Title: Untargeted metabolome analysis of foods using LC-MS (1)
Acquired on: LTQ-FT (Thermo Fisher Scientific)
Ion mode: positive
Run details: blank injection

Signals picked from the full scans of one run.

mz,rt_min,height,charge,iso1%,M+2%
1381.053,86.91,3.4e3,-,-,-
552.456,86.95,4.5e3,-,-,-
283.263,86.95,4.2e3,-,-,-
424.968,86.95,3.8e3,-,-,-
394.613,86.95,3.6e3,-,-,-
502.226,86.98,2.5e3,-,-,-
552.429,87.01,3.7e3,-,-,-
298.246,87.01,2.5e3,-,-,-
249.206,87.05,2.5e3,-,-,-
281.247,87.08,2.9e3,-,-,-
920.709,87.12,2.7e3,-,-,-
552.437,87.16,4.3e3,-,-,-
424.955,87.16,4.1e3,-,-,-
394.602,87.16,3.6e3,-,-,-
1381.029,87.16,3.4e3,-,-,-
253.086,87.16,3.0e3,-,-,-
460.368,87.16,2.9e3,-,-,-
454.283,87.16,2.7e3,-,-,-
502.219,87.16,2.6e3,-,-,-
342.253,87.16,2.5e3,-,-,-
789.187,87.19,4.5e3,-,-,-
283.263,87.19,3.8e3,-,-,-
472.257,87.23,3.2e3,-,-,-
422.257,87.23,2.5e3,-,-,-
390.303,87.27,2.6e3,-,-,-
279.232,87.30,3.0e3,-,-,-
314.269,87.33,3.1e3,-,-,-
552.451,87.40,4.1e3,-,-,-
394.609,87.40,3.9e3,-,-,-
424.963,87.40,3.4e3,-,-,-
249.206,87.40,2.8e3,-,-,-
431.243,87.43,3.0e3,-,-,-
283.263,87.50,3.6e3,-,-,-
552.428,87.50,3.5e3,-,-,-
345.282,87.50,3.0e3,1,29,-
445.223,87.50,2.8e3,-,-,-
690.527,87.54,4.6e3,-,-,-
311.222,87.54,3.6e3,1,18,-
342.254,87.54,2.6e3,-,-,-
249.206,87.58,2.7e3,-,-,-
690.518,87.61,5.3e3,-,-,-
314.269,87.61,4.0e3,-,-,-
789.158,87.61,3.8e3,-,-,-
298.246,87.61,2.5e3,-,-,-
249.206,87.68,2.8e3,-,-,-
253.086,87.72,2.9e3,-,-,-
313.237,87.72,2.6e3,-,-,-
535.838,87.78,2.9e3,-,-,-
373.240,87.82,3.7e3,-,-,-
283.263,87.86,4.2e3,-,-,-
298.246,87.86,2.9e3,-,-,-
313.237,87.86,2.7e3,-,-,-
613.789,87.93,6.1e3,-,-,-
690.508,87.93,6.1e3,-,-,-
394.298,87.93,5.6e3,1,19,-
789.152,87.93,4.7e3,-,-,-
552.411,87.93,4.3e3,-,-,-
424.935,87.93,3.3e3,-,-,-
613.778,87.93,2.9e3,-,-,-
920.668,87.93,2.7e3,-,-,-
394.583,87.96,3.1e3,-,-,-
502.194,87.96,2.5e3,-,-,-
613.798,88.00,5.8e3,-,-,-
345.282,88.00,3.6e3,-,-,-
424.941,88.00,3.1e3,-,-,-
360.274,88.00,2.8e3,-,-,-
249.206,88.00,2.5e3,-,-,-
283.263,88.03,3.8e3,-,-,-
920.685,88.03,2.6e3,-,-,-
394.593,88.07,3.2e3,-,-,-
1380.994,88.07,3.0e3,-,-,-
789.169,88.11,4.6e3,-,-,-
311.221,88.11,3.3e3,-,-,-
413.233,88.11,2.7e3,-,-,-
1104.813,88.11,2.5e3,-,-,-
394.589,88.14,2.8e3,-,-,-
346.295,88.22,3.1e3,-,-,-
342.254,88.22,3.0e3,-,-,-
328.275,88.22,3.0e3,-,-,-
613.809,88.26,5.6e3,-,-,-
552.428,88.26,4.1e3,-,-,-
311.222,88.26,3.1e3,-,-,-
424.950,88.26,3.0e3,-,-,-
394.597,88.26,2.7e3,-,-,-
613.816,88.29,3.9e3,-,-,-
345.282,88.29,3.6e3,1,19,-
1381.013,88.29,3.2e3,-,-,-
281.247,88.29,3.0e3,1,28,-
313.237,88.29,2.9e3,-,-,-
267.172,88.29,2.7e3,-,-,-
378.248,88.29,2.7e3,-,-,-
314.269,88.36,4.3e3,-,-,-
552.407,88.36,4.1e3,-,-,-
298.246,88.36,3.2e3,-,-,-
342.254,88.39,2.8e3,-,-,-
283.263,88.43,4.0e3,-,-,-
980.595,88.43,3.7e3,1,55,28
267.172,88.43,3.6e3,-,-,-
279.232,88.43,3.1e3,-,-,-
249.206,88.43,2.9e3,-,-,-
